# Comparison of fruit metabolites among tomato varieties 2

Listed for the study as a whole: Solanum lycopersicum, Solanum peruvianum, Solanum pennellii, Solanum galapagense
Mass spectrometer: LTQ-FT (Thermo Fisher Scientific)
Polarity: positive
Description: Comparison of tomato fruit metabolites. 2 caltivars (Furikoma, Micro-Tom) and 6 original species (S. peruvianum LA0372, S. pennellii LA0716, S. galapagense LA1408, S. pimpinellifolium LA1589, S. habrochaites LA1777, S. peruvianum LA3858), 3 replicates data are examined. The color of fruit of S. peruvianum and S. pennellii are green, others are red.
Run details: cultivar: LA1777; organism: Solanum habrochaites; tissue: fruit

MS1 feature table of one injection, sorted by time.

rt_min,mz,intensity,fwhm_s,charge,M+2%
14.78,291.107,2.1e4,15,-,-
14.78,811.401,1.1e4,37,-,-
14.78,251.136,8.1e3,9,-,-
14.81,252.142,1.7e4,7,-,-
14.81,195.088,1.4e4,39,-,-
14.81,252.217,1.2e4,110,-,-
14.81,612.208,8.6e3,61,-,-
14.84,327.108,2.4e4,11,-,-
14.84,198.185,1.8e4,49,-,-
14.84,207.159,1.5e4,28,-,-
14.84,489.161,1.2e4,8,-,-
14.84,610.212,1.1e4,46,-,-
14.87,142.097,3.5e4,19,-,-
14.87,236.185,3.3e4,8,-,-
14.87,301.128,2.1e4,10,-,-
14.87,439.695,1.7e4,10,-,-
14.87,343.106,1.4e4,8,-,-
14.91,695.182,5.9e4,10,-,-
14.91,810.450,6.9e3,23,2,-
14.94,224.186,1.1e4,82,-,-
14.94,390.195,7.8e3,7,-,-
15.00,534.183,3.4e4,11,-,-
15.00,270.097,1.2e4,9,-,-
15.03,631.199,7.7e4,9,1,-
15.03,142.098,3.8e4,30,-,-
15.03,294.264,2.1e4,51,-,-
15.03,357.122,1.3e4,11,-,-
15.03,609.299,1.2e4,63,-,-
15.03,376.046,1.0e4,38,-,-
15.03,631.188,9.8e3,9,-,-
15.06,265.084,5.0e4,8,-,-
15.06,427.131,3.2e4,11,1,-
15.06,444.163,2.8e4,9,-,-
15.10,332.134,4.8e4,10,-,-
15.10,266.233,2.7e4,67,-,-
15.10,308.001,1.3e4,19,-,-
15.13,1118.723,1.4e4,75,1,-
15.16,967.467,1.5e4,8,2,-
15.16,923.382,1.5e4,8,-,-
15.16,295.139,9.7e3,10,-,-
15.19,413.154,3.5e4,10,-,-
15.19,235.144,3.0e4,10,-,-
15.19,333.115,1.1e4,13,-,-
15.19,810.383,1.1e4,19,-,-
15.19,376.159,8.1e3,13,-,-
15.19,235.142,6.2e3,11,-,-
15.22,469.146,3.4e4,8,-,-
15.22,176.128,1.2e4,13,-,-
15.22,1101.661,7.8e3,103,-,-
15.22,612.209,7.5e3,13,-,-
15.26,249.203,5.3e3,23,-,-
15.32,142.098,2.9e4,6,-,-
15.32,394.163,1.7e4,6,-,-
15.32,195.088,1.1e4,15,-,-
15.32,324.207,1.1e4,23,-,-
15.32,308.001,1.0e4,9,-,-
15.35,811.417,7.7e4,363,-,-
15.35,377.042,5.3e4,40,-,-
15.35,540.947,3.3e4,25,-,-
15.35,609.291,2.9e4,206,-,-
15.35,309.998,1.1e4,40,-,-
15.35,539.619,1.0e4,15,-,-
15.38,609.270,7.1e4,77,1,-
15.38,394.164,5.5e4,6,-,-
15.38,325.113,8.5e3,19,-,-
15.41,267.170,3.7e4,7,-,-
15.48,353.144,4.4e4,6,-,-
15.48,500.203,1.5e4,10,-,-
15.48,143.118,1.2e4,65,-,-
15.48,235.183,9.8e3,15,-,-
15.51,634.297,4.4e4,10,1,-
15.51,404.228,3.6e4,8,-,-
15.51,284.207,3.4e4,10,-,-
15.51,249.206,3.0e4,48,-,-
15.51,705.166,2.3e4,17,-,-
15.51,256.176,1.7e4,10,-,-
15.51,505.155,1.4e4,11,-,-
15.51,195.087,1.3e4,10,-,-
15.51,810.884,9.2e3,21,-,-
15.51,199.030,7.4e3,8,-,-
15.54,236.184,4.1e4,30,-,-
15.54,818.914,1.1e4,27,-,-
15.54,308.000,1.0e4,19,-,-
15.54,810.935,1.0e4,83,-,-
15.57,163.123,7.4e4,6,-,-
15.57,810.371,1.3e4,22,-,-
15.64,569.716,2.6e4,10,2,-
15.67,531.170,6.0e4,9,-,-
15.67,163.124,5.3e4,8,-,-
15.67,328.248,3.0e4,13,-,-
15.67,810.873,1.2e4,14,-,-
15.67,324.207,1.0e4,32,-,-
15.70,370.294,5.2e4,13,-,-
15.70,469.354,2.5e4,39,-,-
15.70,354.118,2.4e4,8,-,-
15.70,142.098,9.6e3,15,-,-
15.73,617.233,1.9e4,6,-,-
15.76,610.295,1.5e4,17,-,-
15.78,142.097,4.1e4,32,-,-
15.81,503.145,2.5e4,10,-,-
15.81,376.029,1.3e4,18,-,-
15.83,413.142,6.2e4,6,-,-
15.83,264.147,2.4e4,12,-,-
15.83,198.185,7.6e3,8,-,-
15.86,636.313,6.6e4,8,-,-
15.88,382.029,1.3e4,24,-,-
15.88,252.216,7.7e3,13,-,-
15.91,365.181,5.4e4,9,-,-
15.91,810.398,3.1e4,34,-,-
15.91,381.165,1.5e4,16,-,-
15.95,611.287,2.3e4,39,-,-
15.95,203.128,2.2e4,8,-,-
15.95,469.354,2.1e4,19,-,-
15.95,382.207,1.7e4,8,-,-
15.95,143.118,1.2e4,28,-,-
15.98,609.270,6.7e4,38,-,-
15.98,309.998,1.1e4,13,-,-
16.01,198.185,1.7e4,15,-,-
16.01,569.718,1.3e4,10,-,-
16.04,540.612,4.3e4,22,3,-
16.04,647.246,1.6e4,15,-,-
16.04,463.181,1.6e4,7,-,-
16.04,340.146,1.2e4,7,-,-
16.04,359.753,1.1e4,9,-,-
16.04,610.296,9.1e3,25,-,-
16.07,504.234,6.5e4,9,-,-
16.07,142.098,4.3e4,21,-,-
16.07,249.206,3.1e4,24,-,-
16.07,504.227,1.3e4,8,-,-
16.07,810.433,1.2e4,34,-,-
16.07,355.102,1.2e4,7,-,-
16.07,610.212,1.1e4,41,-,-
16.07,1139.652,8.4e3,9,-,-
16.10,636.313,8.2e4,10,-,-
16.10,266.233,2.4e4,45,-,-
16.10,274.201,2.2e4,8,-,-
16.10,542.187,1.8e4,8,-,-
16.10,1118.725,1.3e4,23,1,-
16.10,1103.703,1.1e4,27,-,-
16.10,810.378,9.9e3,15,-,-
16.10,611.276,9.2e3,15,-,-
16.10,277.128,9.0e3,8,-,-
16.14,1123.680,8.9e3,10,-,-
16.14,235.184,8.9e3,34,-,-
16.14,1101.660,6.2e3,15,-,-
16.17,617.235,4.0e4,12,1,-
16.17,294.264,2.7e4,14,-,-
16.17,385.132,2.6e4,6,-,-
16.17,517.148,2.2e4,12,-,-
16.17,617.224,1.2e4,10,-,-
16.20,432.146,2.2e4,24,-,-
16.20,252.217,1.3e4,36,-,-
16.20,195.088,1.2e4,14,-,-
16.23,384.125,5.7e4,10,-,-
16.23,685.198,5.4e4,8,1,-
16.23,222.076,5.1e4,10,-,-
16.23,981.465,2.4e4,10,2,-
16.23,660.171,1.7e4,8,-,-
16.23,391.284,1.0e4,32,-,-
16.27,381.166,5.0e4,45,-,-
16.27,239.212,1.2e4,25,-,-
16.27,324.207,1.1e4,23,-,-
16.30,687.216,5.1e4,11,-,-
16.30,198.185,1.8e4,49,-,-
16.33,378.040,2.9e4,11,-,-
16.36,733.257,5.1e4,7,-,-
16.36,759.286,3.2e4,9,-,-
16.36,355.103,1.7e4,7,-,-
16.39,619.265,7.1e4,9,-,-
16.39,547.194,6.8e4,9,-,-
16.39,235.178,2.8e4,37,-,-
16.39,507.179,1.8e4,9,-,-
16.39,362.141,1.7e4,12,-,-
16.39,383.075,1.5e4,11,-,-
16.39,142.098,7.4e3,11,-,-
16.42,1033.348,8.0e4,9,1,-
16.42,953.396,5.4e4,12,1,-
16.42,142.098,5.0e4,34,-,-
16.42,527.288,5.0e4,7,-,-
16.42,401.115,4.8e4,11,-,-
16.42,205.096,3.9e4,10,-,-
16.42,711.265,3.9e4,7,-,-
16.42,507.164,3.7e4,9,-,-
16.42,669.226,3.5e4,9,-,-
16.42,527.177,2.8e4,9,-,-
16.42,325.113,2.3e4,11,-,-
16.42,363.155,1.2e4,22,-,-
16.45,549.217,5.7e4,9,-,-
16.45,982.475,2.5e4,18,2,-
16.45,294.264,2.0e4,18,-,-
16.45,143.118,1.5e4,14,-,-
16.45,346.118,1.2e4,16,-,-
16.45,432.156,9.6e3,14,-,-
16.47,377.042,5.0e4,32,-,-
16.47,265.144,3.1e4,6,-,-
16.51,427.197,4.8e4,7,-,-
16.51,236.184,4.1e4,17,-,-
16.51,378.040,3.0e4,9,-,-
16.51,300.202,1.7e4,9,-,-
16.54,300.646,2.6e4,6,-,-
16.54,707.182,1.7e4,11,-,-
16.57,743.203,6.5e4,6,-,-
16.57,265.150,2.3e4,8,-,-
16.59,627.155,6.0e4,7,-,-
16.61,484.173,9.6e3,9,-,-
16.64,276.217,6.9e4,7,-,-
16.64,484.181,5.2e4,12,-,-
16.64,433.170,3.0e4,10,-,-
16.66,441.322,7.6e4,9,1,-
16.66,540.612,3.2e4,25,-,-
16.66,810.398,2.8e4,26,-,-
16.66,811.918,2.7e4,21,-,-
16.66,810.935,1.4e4,21,-,-
16.66,540.603,9.4e3,14,-,-
16.66,610.295,9.1e3,21,-,-
16.68,413.301,3.3e4,9,-,-
16.68,1103.703,1.2e4,31,-,-
16.74,609.239,3.6e4,7,-,-
16.74,821.324,1.6e4,12,-,-
16.74,810.951,6.4e3,14,-,-
16.76,591.265,4.9e4,7,-,-
16.76,379.038,4.6e4,18,-,-
16.76,328.139,1.9e4,18,-,-
16.76,343.102,1.6e4,7,-,-
16.79,540.947,2.9e4,25,-,-
16.79,541.282,1.1e4,11,-,-
16.82,429.212,4.9e4,10,-,-
16.82,634.298,4.4e4,7,-,-
16.82,236.184,4.2e4,17,-,-
16.82,249.206,3.2e4,47,-,-
16.82,810.900,2.3e4,32,-,-
16.82,469.355,2.0e4,60,-,-
16.82,324.207,1.4e4,27,-,-
16.82,309.998,1.2e4,23,-,-
16.85,447.223,5.2e4,6,-,-
16.88,325.113,1.8e4,9,-,-
16.88,195.088,1.4e4,20,-,-
16.88,810.436,1.1e4,8,-,-
16.88,811.402,8.8e3,10,-,-
16.91,143.118,1.3e4,22,-,-
16.91,382.029,1.3e4,51,-,-
16.95,453.234,7.7e4,8,-,-
16.95,663.264,6.5e4,8,-,-
16.95,142.098,5.7e4,26,-,-
16.95,713.189,2.7e4,14,-,-
16.95,266.233,2.4e4,10,-,-
16.95,319.148,2.3e4,8,-,-
16.95,954.399,2.1e4,14,-,-
16.95,953.367,9.0e3,11,-,-
16.98,345.115,5.6e4,12,-,-
16.98,669.226,5.3e4,12,-,-
16.98,356.171,2.7e4,8,-,-
16.98,727.188,2.1e4,8,-,-
16.98,743.151,1.8e4,11,-,-
16.98,362.142,1.7e4,14,-,-
17.02,851.287,8.1e4,8,-,-
17.02,527.178,4.1e4,11,-,-
17.02,1033.314,3.9e4,11,1,-
17.02,265.084,3.1e4,9,-,-
17.02,507.164,2.6e4,11,-,-
17.02,1050.373,2.5e4,8,-,-
17.02,706.242,2.5e4,11,-,-
17.05,953.396,3.9e4,14,-,-
17.09,377.042,4.7e4,26,-,-
17.09,982.978,2.3e4,14,-,-
17.09,610.299,5.6e3,21,-,-
17.12,474.261,6.2e4,7,-,-
17.12,547.145,5.3e4,10,-,-
17.12,554.179,3.1e4,8,-,-
17.15,469.246,8.1e4,12,-,-
17.15,703.248,5.1e4,9,-,-
17.15,447.223,1.3e4,12,-,-
17.18,989.482,2.2e4,12,2,-
17.21,325.114,6.2e4,10,-,-
17.21,142.098,4.8e4,6,-,-
17.21,420.187,3.2e4,8,-,-
17.21,683.242,3.2e4,10,-,-
17.21,487.167,2.0e4,16,-,-
17.21,325.110,1.1e4,8,-,-
17.21,609.301,9.6e3,23,-,-
17.25,404.193,5.3e4,6,-,-
17.25,376.157,4.4e4,12,-,-
17.25,359.131,3.6e4,10,-,-
17.25,397.091,2.6e4,12,-,-
17.25,759.233,2.3e4,8,-,-
17.28,505.157,2.5e4,8,-,-
17.32,549.256,6.2e4,12,-,-
17.32,343.099,6.2e4,10,-,-
17.32,367.197,5.7e4,8,-,-
17.32,239.212,1.4e4,63,-,-
17.35,755.337,3.3e4,8,-,-
17.35,381.036,1.7e4,31,-,-
17.35,195.088,1.3e4,27,-,-
17.35,198.185,1.3e4,14,-,-
17.38,518.251,7.4e4,7,-,-
17.38,377.042,6.0e4,26,-,-
17.38,472.245,2.3e4,18,-,-
17.38,818.916,1.1e4,24,-,-
17.38,811.403,6.8e3,16,-,-
17.41,610.178,8.4e4,9,-,-
17.41,327.107,3.8e4,5,-,-
17.41,161.107,3.3e4,5,-,-
17.41,344.133,2.8e4,5,-,-
17.41,266.233,2.6e4,17,-,-
17.41,335.184,2.6e4,9,-,-
17.41,610.167,1.4e4,7,-,-
17.44,218.158,2.3e4,7,-,-
17.44,217.152,1.6e4,7,-,-
17.44,612.206,1.4e4,14,-,-
17.44,525.271,1.2e4,10,-,-
17.47,431.119,4.2e4,8,-,-
17.47,161.108,4.2e4,7,-,-
17.47,543.255,4.2e4,7,-,-
17.47,367.197,3.1e4,14,-,-
17.47,345.118,2.1e4,10,-,-
17.47,543.282,1.2e4,14,-,-
17.47,1123.681,9.7e3,17,-,-
17.50,344.134,7.8e4,7,-,-
17.50,935.382,1.9e4,10,-,-
17.50,143.118,1.3e4,35,-,-
17.50,610.213,1.2e4,55,-,-
17.50,489.161,1.2e4,8,-,-
17.52,408.180,7.5e4,7,-,-
17.52,534.282,3.7e4,8,-,-
17.52,540.613,3.1e4,31,3,-
17.52,427.196,1.9e4,7,-,-
17.52,1118.725,1.6e4,14,-,-
17.52,487.256,1.4e4,12,-,-
17.55,232.191,4.6e4,5,-,-
17.55,381.036,2.0e4,14,-,-
17.55,295.139,2.0e4,7,-,-
17.55,309.998,1.3e4,40,-,-
17.58,579.229,5.0e4,7,-,-
17.58,403.160,2.7e4,6,-,-
17.58,406.164,1.5e4,22,-,-
17.62,447.223,4.7e4,14,-,-
17.62,469.239,1.6e4,11,-,-
17.65,142.098,5.4e4,16,-,-
17.68,377.042,5.0e4,14,-,-
17.68,554.178,2.3e4,7,-,-
17.68,810.900,2.3e4,26,-,-
17.68,811.921,2.0e4,19,-,-
17.68,291.181,1.9e4,7,-,-
17.68,810.435,1.2e4,28,-,-
17.73,654.205,6.2e4,8,-,-
17.73,372.129,5.3e4,7,-,-
17.76,769.330,5.8e4,7,-,-
17.76,357.106,4.5e4,7,-,-
17.76,519.172,1.0e4,8,-,-
17.79,607.260,3.7e4,12,-,-
17.79,1103.708,1.3e4,24,-,-
17.81,355.089,3.7e4,11,-,-
17.81,376.042,3.0e4,107,-,-
17.81,908.286,2.8e4,13,-,-
17.81,728.174,2.7e4,9,-,-
17.81,294.264,2.4e4,37,-,-
17.81,381.036,2.2e4,35,-,-
17.81,258.568,2.0e4,14,-,-
17.81,731.181,1.9e4,11,-,-
17.81,905.725,1.7e4,9,-,-
17.81,355.086,1.1e4,11,-,-
17.84,356.110,5.7e4,13,-,-
17.84,1063.297,5.6e4,9,1,-
17.86,377.042,5.7e4,6,-,-
17.86,379.039,5.3e4,67,-,-
17.86,551.125,3.1e4,9,-,-
17.86,747.157,1.7e4,8,-,-
17.86,1495.802,1.6e4,22,-,-
17.89,963.381,6.4e4,14,1,-
17.89,504.264,6.3e4,6,-,-
17.89,534.283,4.0e4,6,-,-
17.89,987.466,2.4e4,13,2,-
17.89,382.030,1.5e4,56,-,-
17.92,236.114,1.0e4,22,-,-
17.92,810.938,9.9e3,31,-,-
17.94,267.099,4.3e4,10,-,-
17.94,374.143,3.6e4,8,-,-
17.97,629.259,3.8e4,7,-,-
17.97,423.151,2.6e4,7,-,-
17.97,381.166,1.5e4,17,-,-
18.00,239.212,1.2e4,10,-,-
18.00,610.309,7.7e3,21,-,-
18.02,593.282,8.4e4,9,1,-
18.02,730.259,5.1e4,11,-,-
18.02,492.188,4.2e4,9,-,-
18.02,357.119,3.6e4,9,-,-
18.02,525.219,2.2e4,7,-,-
18.02,988.471,2.1e4,19,2,-
18.02,266.233,2.1e4,10,-,-
18.02,447.144,2.0e4,7,-,-
18.02,431.223,1.9e4,13,-,-
18.02,593.270,1.1e4,9,-,-
18.06,543.228,5.4e4,7,-,-
18.06,568.204,2.7e4,11,-,-
18.06,143.118,1.2e4,26,-,-
18.09,344.134,4.3e4,6,-,-
18.09,327.108,3.1e4,8,-,-
18.09,429.213,1.6e4,6,-,-
18.09,376.050,5.3e3,19,-,-
18.12,206.081,3.4e4,8,-,-
